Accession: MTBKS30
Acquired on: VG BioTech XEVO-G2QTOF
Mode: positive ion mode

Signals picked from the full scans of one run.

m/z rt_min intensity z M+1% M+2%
163.040 8.27 3.1e2 - - -
130.964 8.27 1.4e2 - - -
111.524 8.28 2.0e2 - - -
141.986 8.28 1.8e2 - - -
130.968 8.28 1.2e2 - - -
167.104 8.28 1.1e2 - - -
128.951 8.28 1.1e2 - - -
130.053 8.29 1.3e2 - - -
94.045 8.29 1.2e2 - - -
186.984 8.29 1.6e2 - - -
131.535 8.29 2.1e2 - - -
148.062 8.29 1.5e2 - - -
160.097 8.30 1.2e2 - - -
158.964 8.30 2.5e2 - - -
223.988 8.30 1.3e2 - - -
195.994 8.30 1.2e2 - - -
269.209 8.30 1.1e2 - - -
111.117 8.31 1.6e2 - - -
188.959 8.32 1.5e2 - - -
190.957 8.32 1.4e2 - - -
139.992 8.32 1.3e2 - - -
281.247 8.32 2.9e2 - - -
199.170 8.32 2.7e2 - - -
158.004 8.32 1.4e2 - - -
167.110 8.32 1.1e2 - - -
141.982 8.33 1.5e2 - - -
355.104 8.33 1.1e2 - - -
279.227 8.33 1.8e2 - - -
295.227 8.33 1.3e2 - - -
185.154 8.33 1.1e2 - - -
91.503 8.35 2.1e2 - - -
113.014 8.35 2.0e2 - - -
251.143 8.35 1.1e2 - - -
151.036 8.35 1.1e2 - - -
140.994 8.35 1.3e2 - - -
186.958 8.35 1.2e2 - - -
147.932 8.36 1.4e2 - - -
102.035 8.36 1.2e2 - - -
102.033 8.36 1.6e2 - - -
130.050 8.39 2.8e2 - - -
110.021 8.39 2.6e2 - - -
131.535 8.39 1.6e2 - - -
186.979 8.39 1.5e2 - - -
130.964 8.39 1.4e2 - - -
251.198 8.39 1.2e2 - - -
158.961 8.39 3.4e2 - - -
169.979 8.39 1.2e2 - - -
188.955 8.39 1.5e2 - - -
186.955 8.39 1.1e2 - - -
142.124 8.40 2.0e2 - - -
195.996 8.40 1.2e2 - - -
188.959 8.40 1.0e2 - - -
213.186 8.40 1.9e2 - - -
279.231 8.41 2.7e2 - - -
158.964 8.41 2.5e2 - - -
199.165 8.41 1.1e2 - - -
297.242 8.41 2.7e2 - - -
153.127 8.41 1.2e2 - - -
251.202 8.42 1.6e2 - - -
158.953 8.42 1.5e2 - - -
94.044 8.42 1.3e2 - - -
149.929 8.43 1.5e2 - - -
279.241 8.43 1.3e2 - - -
165.980 8.43 1.4e2 - - -
449.103 8.43 1.1e2 - - -
114.016 8.43 1.1e2 - - -
223.990 8.44 1.4e2 - - -
131.534 8.44 1.3e2 - - -
141.984 8.44 1.3e2 - - -
91.507 8.44 1.1e2 - - -
151.040 8.44 1.1e2 - - -
186.984 8.45 2.8e2 - - -
335.195 8.45 1.8e2 - - -
130.967 8.45 1.2e2 - - -
213.185 8.45 1.5e2 - - -
147.931 8.46 1.8e2 - - -
102.033 8.46 1.7e2 - - -
171.147 8.46 1.6e2 - - -
223.987 8.46 1.9e2 - - -
186.954 8.46 1.2e2 - - -
90.508 8.47 3.4e2 - - -
195.991 8.47 1.1e2 - - -
142.125 8.47 1.3e2 - - -
128.949 8.47 1.1e2 - - -
158.959 8.48 3.2e2 - - -
335.199 8.48 1.5e2 - - -
151.036 8.48 1.1e2 - - -
251.200 8.48 1.3e2 - - -
251.136 8.48 1.2e2 - - -
142.121 8.48 2.0e2 - - -
188.956 8.49 1.7e2 - - -
190.957 8.49 1.7e2 - - -
130.050 8.49 1.3e2 - - -
148.059 8.49 1.7e2 - - -
130.046 8.50 1.6e2 - - -
335.192 8.50 1.5e2 - - -
141.983 8.50 1.3e2 - - -
177.163 8.50 1.2e2 - - -
163.039 8.50 2.6e2 - - -
153.123 8.50 1.3e2 - - -
188.960 8.51 1.2e2 - - -
186.955 8.51 1.2e2 - - -
160.099 8.51 1.1e2 - - -
279.229 8.51 3.0e2 - - -
181.118 8.51 2.5e2 - - -
209.152 8.51 1.1e2 - - -
355.096 8.52 1.2e2 - - -
181.125 8.52 1.7e2 - - -
130.052 8.52 1.3e2 - - -
142.123 8.52 2.5e2 - - -
227.200 8.53 2.3e2 - - -
213.150 8.53 1.9e2 - - -
213.184 8.53 1.5e2 - - -
281.238 8.53 1.5e2 - - -
518.328 8.53 1.3e2 1 31 -
564.403 8.53 1.3e2 - - -
325.178 8.53 1.2e2 - - -
342.297 8.53 1.1e2 - - -
112.518 8.53 2.7e2 - - -
114.015 8.53 1.2e2 - - -
148.059 8.53 1.2e2 - - -
181.121 8.54 2.8e2 - - -
449.103 8.54 1.6e2 - - -
147.934 8.54 1.2e2 - - -
149.927 8.54 1.1e2 - - -
186.978 8.56 2.1e2 - - -
279.234 8.57 3.2e2 - - -
102.033 8.57 2.4e2 - - -
147.930 8.57 1.3e2 - - -
188.958 8.57 1.9e2 - - -
163.037 8.57 1.7e2 - - -
171.140 8.57 1.3e2 - - -
110.020 8.58 2.9e2 - - -
101.070 8.58 1.2e2 - - -
139.987 8.58 3.1e2 - - -
281.244 8.58 2.6e2 - - -
353.271 8.58 1.9e2 - - -
227.199 8.58 1.5e2 - - -
165.985 8.58 1.1e2 - - -
251.137 8.59 2.0e2 - - -
251.200 8.59 1.5e2 - - -
297.241 8.60 2.1e2 - - -
91.503 8.60 2.7e2 - - -
279.229 8.60 2.9e2 - - -
505.197 8.60 1.2e2 - - -
142.122 8.62 2.3e2 - - -
153.129 8.62 1.6e2 - - -
195.984 8.62 1.5e2 - - -
102.032 8.62 1.5e2 - - -
156.986 8.62 1.4e2 - - -
91.499 8.62 1.2e2 - - -
275.211 8.62 1.2e2 - - -
114.017 8.62 1.2e2 - - -
279.235 8.62 2.1e2 - - -
163.036 8.62 1.9e2 - - -
101.070 8.62 1.2e2 - - -
139.980 8.62 1.3e2 - - -
467.241 8.63 3.0e2 - - -
421.231 8.63 2.8e2 - - -
94.044 8.63 1.5e2 - - -
190.959 8.63 1.4e2 - - -
275.198 8.63 1.3e2 - - -
139.992 8.63 2.3e2 - - -
297.235 8.63 2.2e2 - - -
186.978 8.63 1.9e2 - - -
147.930 8.64 1.9e2 - - -
91.505 8.64 1.8e2 - - -
139.985 8.64 2.7e2 - - -
211.168 8.64 1.7e2 - - -
112.516 8.65 1.9e2 - - -
102.033 8.65 1.4e2 - - -
140.992 8.65 1.1e2 - - -
91.502 8.65 1.5e2 - - -
141.980 8.65 1.2e2 - - -
297.244 8.66 2.7e2 - - -
421.239 8.66 2.2e2 - - -
227.200 8.66 1.8e2 - - -
281.243 8.66 2.4e2 - - -
148.058 8.66 2.1e2 - - -
142.989 8.66 1.2e2 - - -
156.994 8.66 1.1e2 - - -
176.092 8.66 1.1e2 - - -
213.184 8.66 1.1e2 - - -
171.148 8.67 2.3e2 - - -
281.249 8.67 2.0e2 - - -
140.995 8.68 2.3e2 - - -
186.986 8.68 1.4e2 - - -
223.986 8.69 2.2e2 - - -
297.233 8.69 1.2e2 - - -
85.075 8.69 1.1e2 - - -
130.050 8.70 2.1e2 - - -
156.990 8.70 1.7e2 - - -
142.123 8.70 2.3e2 - - -
153.127 8.70 1.7e2 - - -
141.956 8.70 1.1e2 - - -
149.930 8.70 2.0e2 - - -
353.213 8.70 1.1e2 - - -
110.018 8.71 1.9e2 - - -
94.044 8.71 1.8e2 - - -
449.105 8.71 1.2e2 - - -
